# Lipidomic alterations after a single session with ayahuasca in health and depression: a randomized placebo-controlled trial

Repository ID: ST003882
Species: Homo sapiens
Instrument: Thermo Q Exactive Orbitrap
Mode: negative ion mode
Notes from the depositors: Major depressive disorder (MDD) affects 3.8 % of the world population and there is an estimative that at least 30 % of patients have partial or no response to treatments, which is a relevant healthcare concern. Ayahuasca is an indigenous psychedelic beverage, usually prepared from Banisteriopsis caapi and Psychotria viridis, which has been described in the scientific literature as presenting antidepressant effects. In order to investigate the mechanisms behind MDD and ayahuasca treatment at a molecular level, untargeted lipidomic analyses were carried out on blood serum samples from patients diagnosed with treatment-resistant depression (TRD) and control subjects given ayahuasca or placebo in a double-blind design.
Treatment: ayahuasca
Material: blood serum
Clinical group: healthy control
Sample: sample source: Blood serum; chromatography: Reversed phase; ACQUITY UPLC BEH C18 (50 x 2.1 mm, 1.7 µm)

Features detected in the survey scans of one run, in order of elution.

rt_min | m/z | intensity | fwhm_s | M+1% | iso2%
7.53 | 403.1971 | 6.8e4 | 13 | - | -
7.53 | 165.0193 | 6.7e4 | 12 | - | -
7.53 | 131.0614 | 6.5e4 | 18 | - | -
7.54 | 211.9313 | 8.0e4 | 13 | - | -
7.54 | 269.0130 | 7.5e4 | 3 | - | -
7.54 | 344.9987 | 7.1e4 | 28 | - | -
7.55 | 357.1918 | 9.8e4 | 62 | - | -
7.55 | 167.0713 | 7.1e4 | 4 | - | -
7.55 | 213.1135 | 7.0e4 | 8 | - | -
7.56 | 209.0043 | 8.3e4 | 32 | - | -
7.56 | 423.3837 | 7.9e4 | 4 | - | -
7.58 | 141.0624 | 1.2e5 | 4 | - | -
7.58 | 147.0134 | 7.1e4 | 30 | - | -
7.58 | 549.2593 | 6.5e4 | 11 | - | -
7.59 | 433.9552 | 1.0e5 | 26 | - | -
7.59 | 231.9434 | 7.4e4 | 4 | - | -
7.60 | 251.1480 | 7.9e4 | 5 | - | -
7.60 | 218.9632 | 7.3e4 | 53 | - | -
7.61 | 243.9531 | 1.0e5 | 18 | - | -
7.61 | 451.8750 | 9.3e4 | 9 | - | -
7.61 | 227.0925 | 8.1e4 | 9 | - | -
7.61 | 146.9185 | 7.0e4 | 24 | - | -
7.63 | 253.1443 | 6.7e4 | 13 | - | -
7.64 | 217.0139 | 2.3e5 | 7 | - | -
7.64 | 230.0281 | 8.7e4 | 16 | - | -
7.64 | 327.2540 | 7.6e4 | 10 | - | -
7.64 | 394.9810 | 7.1e4 | 8 | - | -
7.64 | 257.2124 | 7.0e4 | 4 | - | -
7.64 | 112.0016 | 6.6e4 | 4 | - | -
7.65 | 217.0174 | 9.8e4 | 5 | - | -
7.65 | 255.9605 | 8.9e4 | 45 | - | -
7.65 | 347.8781 | 8.1e4 | 25 | - | -
7.65 | 169.0170 | 7.9e4 | 30 | - | -
7.65 | 213.0154 | 7.8e4 | 13 | - | -
7.66 | 364.9281 | 9.8e4 | 17 | - | -
7.66 | 356.9768 | 9.2e4 | 52 | - | -
7.66 | 139.0231 | 7.6e4 | 17 | - | -
7.68 | 375.1660 | 9.5e4 | 44 | - | -
7.68 | 122.0329 | 7.5e4 | 13 | - | -
7.68 | 123.0564 | 7.0e4 | 5 | - | -
7.68 | 435.8607 | 6.9e4 | 12 | - | -
7.68 | 494.8279 | 6.5e4 | 4 | - | -
7.69 | 396.1461 | 1.1e5 | 13 | - | -
7.69 | 406.9363 | 8.2e4 | 10 | - | -
7.69 | 597.2558 | 6.4e4 | 6 | - | -
7.70 | 465.2797 | 1.8e5 | 23 | - | -
7.70 | 182.9885 | 8.1e4 | 13 | - | -
7.70 | 424.8562 | 7.4e4 | 15 | - | -
7.70 | 534.8213 | 6.9e4 | 7 | - | -
7.71 | 334.9927 | 8.2e4 | 25 | - | -
7.71 | 223.0279 | 8.0e4 | 15 | - | -
7.71 | 445.2435 | 7.8e4 | 5 | - | -
7.71 | 330.9471 | 7.7e4 | 7 | - | -
7.71 | 153.0920 | 7.1e4 | 8 | - | -
7.71 | 331.1762 | 6.4e4 | 7 | - | -
7.72 | 229.0447 | 8.4e4 | 13 | - | -
7.74 | 233.9784 | 9.0e4 | 8 | - | -
7.74 | 245.1031 | 8.1e4 | 32 | - | -
7.74 | 465.5725 | 6.5e4 | 7 | - | -
7.75 | 389.1820 | 8.0e4 | 14 | - | -
7.75 | 654.8087 | 8.0e4 | 7 | - | -
7.75 | 221.9995 | 7.1e4 | 14 | - | -
7.75 | 172.1060 | 6.8e4 | 13 | - | -
7.76 | 141.0084 | 1.0e5 | 11 | - | -
7.77 | 412.8739 | 1.1e5 | 10 | - | -
7.77 | 141.0246 | 9.8e4 | 18 | - | -
7.77 | 255.1239 | 7.4e4 | 6 | - | -
7.77 | 294.1790 | 7.4e4 | 10 | - | -
7.77 | 429.2125 | 6.7e4 | 7 | - | -
7.78 | 599.2147 | 7.6e4 | 5 | - | -
7.78 | 171.0663 | 7.3e4 | 24 | - | -
7.80 | 111.0201 | 8.6e4 | 7 | - | -
7.81 | 131.0712 | 1.1e5 | 9 | - | -
7.81 | 231.0873 | 9.7e4 | 7 | - | -
7.81 | 156.9809 | 7.8e4 | 5 | - | -
7.82 | 141.0112 | 2.4e5 | 26 | - | -
7.82 | 127.0400 | 1.3e5 | 42 | - | -
7.82 | 129.0193 | 1.0e5 | 36 | - | -
7.82 | 125.0431 | 9.1e4 | 28 | - | -
7.83 | 216.9191 | 9.7e4 | 13 | - | -
7.83 | 471.2613 | 6.6e4 | 7 | - | -
7.85 | 217.0136 | 2.0e5 | 7 | - | -
7.85 | 410.1627 | 1.1e5 | 22 | - | -
7.85 | 211.0977 | 7.2e4 | 11 | - | -
7.85 | 475.2538 | 6.8e4 | 5 | - | -
7.86 | 572.8045 | 1.0e5 | 17 | - | -
7.86 | 372.8655 | 9.9e4 | 55 | - | -
7.86 | 189.9795 | 8.9e4 | 5 | - | -
7.86 | 213.1135 | 8.2e4 | 13 | - | -
7.86 | 494.8271 | 7.7e4 | 7 | - | -
7.86 | 314.8729 | 7.0e4 | 4 | - | -
7.87 | 393.1709 | 9.1e4 | 10 | - | -
7.88 | 313.2385 | 9.9e4 | 8 | - | -
7.88 | 332.8837 | 9.1e4 | 12 | - | -
7.88 | 183.0047 | 9.0e4 | 6 | - | -
7.88 | 153.0920 | 8.1e4 | 3 | - | -
7.88 | 259.1554 | 8.0e4 | 8 | - | -
7.88 | 215.1653 | 7.9e4 | 6 | - | -
7.88 | 299.1864 | 7.1e4 | 6 | - | -
7.88 | 169.1234 | 7.0e4 | 16 | - | -
7.90 | 225.1134 | 9.8e4 | 7 | - | -
7.90 | 257.1031 | 9.7e4 | 24 | - | -
7.91 | 624.2358 | 1.9e5 | 42 | - | -
7.91 | 259.1188 | 1.1e5 | 54 | - | -
7.91 | 139.0070 | 8.0e4 | 16 | - | -
7.92 | 141.0110 | 2.7e5 | 13 | - | -
7.92 | 255.1239 | 8.6e4 | 4 | - | -
7.93 | 467.2862 | 2.8e5 | 11 | - | -
7.93 | 248.0799 | 1.9e5 | 16 | - | -
7.93 | 779.5899 | 1.6e5 | 6 | - | -
7.93 | 141.0246 | 1.1e5 | 6 | - | -
7.93 | 418.9132 | 1.0e5 | 19 | - | -
7.93 | 352.9489 | 9.4e4 | 37 | - | -
7.93 | 341.1959 | 9.2e4 | 10 | - | -
7.93 | 408.8692 | 9.0e4 | 21 | - | -
7.95 | 300.2626 | 1.7e5 | 35 | - | -
7.95 | 387.2027 | 1.2e5 | 32 | - | -
7.95 | 435.8602 | 1.1e5 | 7 | - | -
7.95 | 515.2820 | 7.8e4 | 6 | - | -
7.96 | 474.8533 | 1.3e5 | 16 | - | -
7.97 | 351.2206 | 2.1e5 | 11 | - | -
7.97 | 776.6152 | 1.4e5 | 6 | - | -
7.97 | 549.2590 | 1.4e5 | 19 | - | -
7.97 | 431.2279 | 1.2e5 | 15 | - | -
7.97 | 146.9599 | 1.2e5 | 10 | - | -
7.97 | 298.2468 | 8.7e4 | 21 | - | -
7.97 | 375.1664 | 8.3e4 | 18 | - | -
7.97 | 417.3397 | 8.2e4 | 10 | - | -
7.98 | 371.1704 | 1.1e5 | 8 | - | -
7.98 | 358.9455 | 9.9e4 | 7 | - | -
7.98 | 149.0607 | 8.9e4 | 27 | - | -
7.98 | 229.1079 | 8.7e4 | 18 | - | -
7.99 | 217.0139 | 2.1e5 | 12 | - | -
7.99 | 318.0367 | 1.6e5 | 15 | - | -
7.99 | 470.2604 | 1.5e5 | 18 | - | -
7.99 | 599.2156 | 1.4e5 | 20 | - | -
7.99 | 300.0810 | 1.3e5 | 22 | - | -
7.99 | 173.0454 | 1.1e5 | 7 | - | -
7.99 | 390.9138 | 1.0e5 | 6 | - | -
7.99 | 249.1495 | 1.0e5 | 9 | - | -
7.99 | 871.6898 | 9.5e4 | 11 | - | -
7.99 | 301.1657 | 7.6e4 | 9 | - | -
8.01 | 465.0431 | 1.7e5 | 13 | - | -
8.02 | 283.1916 | 1.3e5 | 20 | - | -
8.02 | 561.2871 | 1.0e5 | 5 | - | -
8.02 | 389.1817 | 1.0e5 | 7 | - | -
8.02 | 494.8267 | 8.6e4 | 3 | - | -
8.03 | 568.2259 | 1.1e5 | 20 | - | -
8.03 | 178.0954 | 9.7e4 | 40 | - | -
8.03 | 132.9233 | 9.6e4 | 6 | - | -
8.03 | 285.1344 | 9.5e4 | 4 | - | -
8.03 | 285.2072 | 8.7e4 | 29 | - | -
8.03 | 544.2303 | 8.1e4 | 7 | - | -
8.03 | 449.0988 | 7.9e4 | 8 | - | -
8.04 | 141.0608 | 1.4e5 | 13 | - | -
8.04 | 418.9136 | 1.1e5 | 6 | - | -
8.04 | 366.2702 | 1.1e5 | 9 | - | -
8.04 | 264.9462 | 9.5e4 | 7 | - | -
8.04 | 926.6124 | 9.1e4 | 8 | - | -
8.04 | 523.2350 | 8.4e4 | 14 | - | -
8.06 | 137.0274 | 3.4e5 | 7 | - | -
8.06 | 548.2573 | 3.2e5 | 32 | - | -
8.06 | 357.1918 | 1.3e5 | 16 | - | -
8.06 | 329.1605 | 1.0e5 | 45 | - | -
8.06 | 329.2333 | 7.4e4 | 7 | - | -
8.07 | 452.0736 | 1.2e5 | 10 | - | -
8.07 | 440.2503 | 1.1e5 | 7 | - | -
8.07 | 393.1706 | 8.8e4 | 7 | - | -
8.08 | 569.2225 | 1.6e5 | 20 | - | -
8.08 | 229.1442 | 1.1e5 | 44 | - | -
8.08 | 323.2199 | 7.5e4 | 7 | - | -
8.09 | 189.9796 | 4.0e5 | 6 | - | -
8.09 | 567.2243 | 3.2e5 | 28 | - | -
8.09 | 479.2867 | 1.5e5 | 12 | - | -
8.09 | 156.9809 | 1.5e5 | 17 | - | -
8.09 | 597.2555 | 1.2e5 | 10 | - | -
8.09 | 158.9890 | 1.0e5 | 7 | - | -
8.09 | 390.2963 | 1.0e5 | 11 | - | -
8.10 | 319.0338 | 1.2e5 | 9 | - | -
8.10 | 453.3940 | 1.1e5 | 7 | - | -
8.10 | 172.9539 | 1.1e5 | 6 | - | -
8.12 | 246.9941 | 9.4e4 | 6 | - | -
8.13 | 126.9050 | 2.1e5 | 23 | - | -
8.13 | 465.0459 | 2.1e5 | 3 | - | -
8.13 | 588.3070 | 1.5e5 | 14 | - | -
8.13 | 213.0154 | 1.5e5 | 14 | - | -
8.13 | 186.1135 | 1.3e5 | 18 | - | -
8.13 | 425.0527 | 1.2e5 | 5 | - | -
8.13 | 403.2331 | 1.2e5 | 6 | - | -
8.13 | 343.1759 | 1.2e5 | 45 | - | -
8.13 | 327.2541 | 1.2e5 | 21 | - | -
8.13 | 331.1765 | 1.1e5 | 15 | - | -
8.13 | 173.0454 | 1.0e5 | 5 | - | -
8.13 | 313.2388 | 1.0e5 | 5 | - | -
8.13 | 393.9040 | 8.6e4 | 12 | - | -
8.14 | 561.4512 | 1.6e5 | 12 | - | -
8.14 | 487.2097 | 1.5e5 | 19 | - | -
8.14 | 271.2281 | 1.5e5 | 37 | - | -
8.14 | 445.2425 | 1.1e5 | 5 | - | -
8.15 | 289.1293 | 1.3e5 | 7 | - | -
8.15 | 259.1189 | 1.1e5 | 5 | - | -
8.15 | 187.1339 | 9.0e4 | 7 | - | -
8.16 | 228.0454 | 2.7e5 | 47 | - | -
8.16 | 473.2820 | 1.5e5 | 6 | - | -
8.16 | 298.2467 | 1.5e5 | 10 | - | -
8.16 | 149.0607 | 1.4e5 | 7 | - | -
8.16 | 312.2986 | 1.2e5 | 12 | - | -
8.16 | 182.9885 | 1.2e5 | 12 | - | -
8.16 | 471.2615 | 1.1e5 | 10 | - | -
8.16 | 188.0354 | 1.0e5 | 4 | - | -
8.16 | 341.1960 | 9.8e4 | 10 | - | -
8.16 | 171.0199 | 8.3e4 | 6 | - | -
8.18 | 522.2386 | 2.8e5 | 15 | - | -
8.18 | 597.2181 | 2.8e5 | 16 | - | -
8.18 | 141.0124 | 2.0e5 | 3 | - | -
8.18 | 259.1551 | 1.7e5 | 8 | - | -
8.18 | 168.0196 | 1.7e5 | 18 | - | -
8.18 | 229.1079 | 1.6e5 | 12 | - | -
8.18 | 241.1444 | 1.5e5 | 18 | - | -
8.18 | 168.0302 | 1.5e5 | 21 | - | -
8.18 | 257.2396 | 1.5e5 | 18 | - | -
8.18 | 509.3504 | 1.5e5 | 13 | - | -
8.18 | 685.6000 | 1.3e5 | 18 | - | -
8.18 | 255.1240 | 1.3e5 | 17 | - | -
8.18 | 130.9920 | 1.2e5 | 8 | - | -
8.18 | 871.6904 | 1.1e5 | 4 | - | -
8.18 | 245.1030 | 1.0e5 | 8 | - | -
8.18 | 431.0303 | 8.8e4 | 7 | - | -
8.19 | 183.0329 | 1.6e5 | 25 | - | -
8.19 | 345.1554 | 1.6e5 | 22 | - | -
8.19 | 127.9964 | 1.2e5 | 9 | - | -
8.19 | 433.2090 | 1.1e5 | 6 | - | -
8.19 | 474.8527 | 1.1e5 | 5 | - | -
8.19 | 551.4666 | 1.0e5 | 6 | - | -
8.20 | 140.9718 | 1.5e5 | 51 | - | -
8.20 | 663.3188 | 1.5e5 | 5 | - | -
8.20 | 466.0412 | 1.2e5 | 13 | - | -
8.20 | 241.1808 | 1.1e5 | 33 | - | -
8.20 | 357.1921 | 1.1e5 | 4 | - | -
8.20 | 140.9128 | 9.1e4 | 5 | - | -
8.21 | 267.2331 | 2.8e5 | 11 | - | -
8.21 | 445.2672 | 2.4e5 | 4 | - | -
8.21 | 227.1290 | 1.4e5 | 34 | - | -
8.21 | 437.0252 | 1.3e5 | 10 | - | -
8.21 | 245.9970 | 1.2e5 | 4 | - | -
8.21 | 224.0232 | 1.2e5 | 9 | - | -
8.21 | 509.3346 | 1.1e5 | 7 | - | -
8.21 | 371.2079 | 1.1e5 | 4 | - | -
8.21 | 285.2072 | 1.1e5 | 8 | - | -
8.23 | 418.9134 | 1.3e5 | 6 | - | -
8.23 | 178.0954 | 1.3e5 | 6 | - | -
8.23 | 434.9328 | 1.1e5 | 9 | - | -
8.23 | 592.3216 | 1.1e5 | 9 | - | -
8.23 | 282.9712 | 1.1e5 | 11 | - | -
8.23 | 158.9889 | 9.7e4 | 6 | - | -
8.24 | 116.9209 | 2.0e5 | 34 | - | -
8.24 | 412.8958 | 1.8e5 | 21 | - | -
8.24 | 202.0298 | 1.7e5 | 6 | - | -
8.24 | 549.2590 | 1.3e5 | 11 | - | -
8.25 | 438.2785 | 1.9e5 | 15 | - | -
8.25 | 141.0625 | 1.5e5 | 7 | - | -
8.25 | 431.2278 | 1.4e5 | 14 | - | -
8.25 | 183.0046 | 9.7e4 | 17 | - | -
8.26 | 117.0194 | 1.5e5 | 5 | - | -
8.26 | 415.2330 | 1.5e5 | 29 | - | -
8.26 | 401.2184 | 1.5e5 | 14 | - | -
8.26 | 697.3264 | 1.4e5 | 14 | - | -
8.26 | 283.1916 | 1.2e5 | 13 | - | -
8.26 | 312.8991 | 1.2e5 | 5 | - | -
8.28 | 465.0330 | 3.0e5 | 12 | - | -
8.28 | 188.0353 | 1.1e5 | 6 | - | -
8.28 | 141.0920 | 1.1e5 | 39 | - | -
8.28 | 472.2845 | 9.8e4 | 4 | - | -
8.29 | 598.2193 | 1.5e5 | 5 | - | -
8.29 | 173.0818 | 1.2e5 | 45 | - | -
8.29 | 597.2559 | 1.1e5 | 8 | - | -
8.30 | 466.4333 | 2.0e5 | 17 | - | -
8.30 | 365.0318 | 2.0e5 | 25 | - | -
8.30 | 855.5911 | 2.0e5 | 12 | - | -
8.30 | 327.2538 | 1.9e5 | 21 | - | -
8.30 | 397.3316 | 1.8e5 | 26 | - | -
8.30 | 641.2612 | 1.7e5 | 23 | - | -
8.30 | 485.2132 | 1.6e5 | 21 | - | -
8.30 | 243.1602 | 1.5e5 | 20 | - | -
8.30 | 693.2473 | 1.4e5 | 8 | - | -
8.30 | 257.1032 | 1.3e5 | 29 | - | -
8.30 | 443.2286 | 1.1e5 | 9 | - | -
8.31 | 537.4876 | 2.5e5 | 40 | - | -
8.31 | 466.2818 | 2.2e5 | 13 | - | -
8.32 | 141.0233 | 3.2e5 | 4 | - | -
8.32 | 317.1604 | 1.8e5 | 20 | - | -
8.32 | 387.2030 | 1.6e5 | 20 | - | -
8.32 | 391.2885 | 1.2e5 | 6 | - | -
8.33 | 203.0295 | 1.4e5 | 29 | - | -
8.33 | 112.9822 | 1.3e5 | 8 | - | -
8.35 | 521.2771 | 3.0e5 | 25 | - | -
8.35 | 125.0971 | 1.4e5 | 51 | - | -
8.35 | 595.2762 | 1.2e5 | 9 | - | -
8.35 | 375.8942 | 1.2e5 | 7 | - | -
8.35 | 227.1291 | 1.1e5 | 8 | - | -
8.35 | 681.5783 | 1.1e5 | 7 | - | -
8.35 | 173.0455 | 1.1e5 | 17 | - | -
8.36 | 465.5825 | 3.1e5 | 4 | - | -
8.36 | 446.2601 | 2.0e5 | 18 | - | -
8.36 | 377.0033 | 1.6e5 | 13 | - | -
8.36 | 621.2985 | 1.3e5 | 7 | - | -
8.36 | 529.2690 | 1.3e5 | 10 | - | -
8.37 | 465.4303 | 4.0e5 | 29 | - | -
8.37 | 215.1289 | 1.8e5 | 17 | - | -
8.37 | 345.1554 | 1.5e5 | 11 | - | -
8.37 | 147.9630 | 1.2e5 | 11 | - | -
8.37 | 429.2119 | 1.1e5 | 6 | - | -
8.38 | 492.2466 | 2.6e5 | 39 | - | -
8.38 | 257.2397 | 1.9e5 | 17 | - | -
8.38 | 487.2092 | 1.7e5 | 4 | - | -
8.38 | 314.9800 | 1.7e5 | 17 | - | -
8.38 | 715.2860 | 1.6e5 | 10 | - | -
8.38 | 685.5987 | 1.6e5 | 7 | - | -
8.38 | 403.1961 | 1.4e5 | 12 | - | -
8.38 | 294.8886 | 1.1e5 | 9 | - | -
8.38 | 169.0169 | 9.2e4 | 9 | - | -
8.38 | 176.9811 | 8.0e4 | 7 | - | -
8.39 | 242.2207 | 3.2e5 | 45 | - | -
8.39 | 237.9928 | 2.2e5 | 33 | - | -
8.39 | 241.1445 | 2.0e5 | 9 | - | -
8.39 | 407.2935 | 1.7e5 | 7 | - | -
8.39 | 282.2521 | 1.7e5 | 21 | - | -
8.39 | 216.9175 | 1.6e5 | 29 | - | -
8.39 | 415.2329 | 1.6e5 | 17 | - | -
8.39 | 438.2791 | 1.6e5 | 6 | - | -
8.39 | 196.9943 | 1.4e5 | 7 | - | -
8.39 | 209.0044 | 1.2e5 | 40 | - | -
8.39 | 255.1237 | 1.2e5 | 4 | - | -
8.39 | 275.0263 | 1.2e5 | 6 | - | -
8.39 | 116.4550 | 9.7e4 | 7 | - | -
8.41 | 229.1443 | 1.6e5 | 5 | - | -
8.41 | 640.2650 | 1.4e5 | 4 | - | -
8.42 | 423.3841 | 3.5e5 | 20 | - | -
8.42 | 141.0612 | 1.7e5 | 43 | - | -
8.42 | 203.0294 | 1.6e5 | 11 | - | -
8.42 | 465.4108 | 1.3e5 | 5 | - | -
8.42 | 126.9872 | 1.2e5 | 4 | - | -
8.43 | 625.2861 | 1.7e5 | 22 | - | -
8.43 | 625.2361 | 1.4e5 | 16 | - | -
8.43 | 213.1136 | 1.2e5 | 6 | - | -
8.43 | 302.9989 | 1.2e5 | 12 | - | -
8.43 | 287.0446 | 1.2e5 | 14 | - | -
8.43 | 465.4485 | 1.1e5 | 6 | - | -
8.43 | 364.9856 | 9.9e4 | 6 | - | -
8.44 | 137.0274 | 3.2e5 | 5 | - | -
8.44 | 504.2170 | 2.0e5 | 4 | - | -
8.44 | 157.0505 | 1.8e5 | 33 | - | -
8.44 | 437.0254 | 1.6e5 | 20 | - | -
8.44 | 466.0397 | 1.6e5 | 14 | - | -
8.44 | 408.2865 | 1.5e5 | 16 | - | -
8.44 | 276.9432 | 1.3e5 | 12 | - | -
8.46 | 506.2434 | 3.3e5 | 6 | - | -
8.46 | 509.3337 | 1.7e5 | 7 | - | -
8.46 | 551.3429 | 1.6e5 | 19 | - | -
8.46 | 285.2072 | 1.4e5 | 8 | - | -
8.46 | 794.5710 | 1.3e5 | 4 | - | -
8.46 | 173.1181 | 1.3e5 | 4 | - | -
8.47 | 156.9809 | 1.9e5 | 23 | - | -
8.47 | 360.9768 | 1.6e5 | 9 | - | -
8.47 | 305.1605 | 9.6e4 | 12 | - | -
8.48 | 465.0325 | 3.6e5 | 6 | - | -
8.48 | 647.5113 | 3.3e5 | 9 | 57 | -
8.48 | 691.5603 | 2.9e5 | 14 | - | -
8.48 | 745.4935 | 2.5e5 | 6 | - | -
8.48 | 687.5409 | 2.3e5 | 6 | - | -
8.48 | 466.2650 | 2.1e5 | 7 | - | -
8.48 | 487.2096 | 2.0e5 | 4 | - | -
8.48 | 329.1605 | 1.8e5 | 23 | - | -
8.48 | 301.1657 | 1.3e5 | 7 | - | -
8.48 | 440.2508 | 1.3e5 | 7 | - | -
8.48 | 841.5770 | 1.3e5 | 4 | - | -
8.48 | 535.4720 | 1.2e5 | 9 | - | -
8.48 | 182.9885 | 1.2e5 | 14 | - | -
8.49 | 137.0272 | 3.8e5 | 4 | - | -
8.49 | 465.5674 | 3.3e5 | 13 | 48 | -
8.49 | 331.1397 | 1.9e5 | 38 | - | -
8.49 | 201.0769 | 1.7e5 | 39 | - | -
8.49 | 187.1339 | 1.5e5 | 8 | - | -
8.50 | 401.2186 | 2.0e5 | 14 | - | -
8.50 | 256.9460 | 1.7e5 | 14 | - | -
8.50 | 224.0232 | 1.5e5 | 27 | - | -
8.52 | 565.2679 | 3.6e5 | 22 | - | -
8.52 | 387.0259 | 3.3e5 | 37 | - | -
8.52 | 216.9915 | 3.3e5 | 9 | - | -
8.52 | 548.2971 | 2.0e5 | 22 | - | -
8.52 | 101.0608 | 1.9e5 | 40 | - | -
8.52 | 299.1498 | 1.7e5 | 17 | - | -
8.52 | 199.1339 | 1.2e5 | 9 | - | -
8.53 | 248.0800 | 1.7e5 | 7 | - | -
8.53 | 418.9137 | 1.6e5 | 6 | - | -
8.53 | 241.1809 | 1.4e5 | 8 | - | -
8.53 | 274.9621 | 1.2e5 | 6 | - | -
8.54 | 264.1605 | 2.6e5 | 27 | - | -
8.54 | 116.0799 | 1.9e5 | 25 | - | -
8.54 | 280.2363 | 1.8e5 | 39 | - | -
